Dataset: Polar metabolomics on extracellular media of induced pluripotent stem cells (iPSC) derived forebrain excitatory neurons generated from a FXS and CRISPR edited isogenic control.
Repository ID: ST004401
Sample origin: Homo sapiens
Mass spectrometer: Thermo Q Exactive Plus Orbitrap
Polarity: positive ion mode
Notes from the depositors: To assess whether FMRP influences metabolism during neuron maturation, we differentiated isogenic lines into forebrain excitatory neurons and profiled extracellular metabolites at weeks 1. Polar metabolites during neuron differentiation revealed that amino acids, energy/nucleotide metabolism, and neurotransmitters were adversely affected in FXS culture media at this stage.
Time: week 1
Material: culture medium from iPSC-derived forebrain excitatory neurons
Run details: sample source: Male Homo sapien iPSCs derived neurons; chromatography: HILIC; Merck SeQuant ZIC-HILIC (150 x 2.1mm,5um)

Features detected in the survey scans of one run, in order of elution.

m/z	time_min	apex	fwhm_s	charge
97.040	6.21	6.7e4	20	-
187.116	6.21	5.4e4	17	-
98.097	6.21	4.7e4	23	-
83.061	6.23	3.7e5	47	-
149.023	6.23	2.8e5	50	-
101.108	6.23	2.0e5	45	-
164.067	6.23	1.7e5	33	-
406.167	6.23	1.6e5	37	-
226.107	6.23	1.5e5	17	-
101.071	6.23	1.1e5	43	-
122.097	6.23	1.1e5	37	-
232.040	6.23	1.0e5	32	-
222.112	6.23	1.0e5	17	-
179.118	6.23	7.3e4	33	-
175.098	6.23	6.9e4	20	-
137.071	6.23	6.6e4	20	-
219.080	6.23	5.4e4	14	-
176.066	6.23	5.2e4	15	-
236.164	6.23	5.0e4	10	-
105.111	6.23	4.4e4	17	-
162.076	6.23	4.3e4	13	-
181.108	6.23	4.3e4	13	-
195.113	6.23	3.8e4	10	-
142.061	6.23	3.4e4	9	-
330.061	6.25	1.1e5	33	-
125.082	6.25	9.9e4	35	-
89.071	6.25	7.1e4	23	-
124.041	6.25	6.5e4	9	-
144.927	6.25	6.5e4	15	-
428.275	6.25	5.6e4	23	-
128.954	6.28	4.0e5	15	-
115.123	6.28	3.8e5	39	-
162.112	6.28	3.4e5	17	-
183.092	6.28	2.7e5	33	-
206.025	6.28	2.1e5	35	-
128.082	6.28	1.1e5	37	-
152.082	6.28	1.1e5	33	-
126.055	6.28	8.8e4	29	-
161.092	6.28	7.9e4	33	-
177.139	6.28	4.0e4	15	-
416.373	6.28	4.0e4	14	-
176.092	6.30	4.5e5	17	1
123.055	6.30	3.0e5	42	-
294.599	6.30	2.4e5	16	-
140.082	6.30	2.3e5	35	-
99.056	6.30	2.0e5	35	-
163.098	6.30	1.3e5	32	-
372.319	6.30	1.2e5	45	-
151.098	6.30	1.1e5	29	-
149.082	6.30	9.9e4	30	-
405.200	6.30	8.6e4	20	-
589.193	6.30	8.3e4	13	-
282.119	6.30	7.6e4	16	-
123.092	6.30	7.3e4	29	-
212.033	6.30	5.4e4	16	-
150.128	6.30	5.4e4	26	-
131.082	6.30	4.5e4	20	-
177.113	6.30	4.3e4	6	-
130.086	6.33	4.3e5	26	-
152.057	6.33	4.0e5	7	-
75.100	6.33	2.1e5	62	-
147.055	6.33	7.2e4	19	-
284.197	6.33	5.9e4	20	-
73.085	6.35	4.3e5	6	-
329.064	6.35	1.1e5	36	-
221.075	6.35	7.7e4	9	-
179.093	6.35	6.9e4	30	-
137.059	6.35	4.6e4	17	-
201.066	6.35	3.9e4	10	-
113.071	6.38	3.4e5	37	-
109.076	6.38	2.6e5	49	-
86.061	6.38	2.3e5	46	-
141.066	6.38	1.6e5	39	-
220.040	6.38	1.6e5	27	-
121.076	6.38	1.3e5	42	-
212.105	6.38	1.2e5	20	-
133.076	6.38	1.1e5	39	-
237.052	6.38	1.0e5	6	-
180.102	6.38	8.8e4	30	-
185.071	6.38	8.2e4	29	-
202.043	6.38	8.1e4	7	-
89.108	6.38	7.8e4	23	-
126.103	6.38	7.2e4	26	-
204.088	6.38	6.5e4	20	-
149.071	6.38	4.9e4	20	-
138.091	6.38	4.8e4	13	-
153.066	6.38	4.0e4	13	-
254.175	6.38	3.5e4	16	-
182.085	6.40	3.6e5	39	-
168.138	6.40	3.2e5	35	-
277.199	6.40	2.1e5	30	-
588.190	6.40	2.1e5	16	-
122.071	6.40	1.9e5	43	-
199.087	6.40	1.6e5	39	-
188.128	6.40	1.5e5	25	-
146.081	6.40	1.5e5	46	-
102.128	6.40	1.4e5	55	-
135.092	6.40	1.4e5	33	-
137.065	6.40	1.4e5	32	-
158.154	6.40	1.3e5	45	-
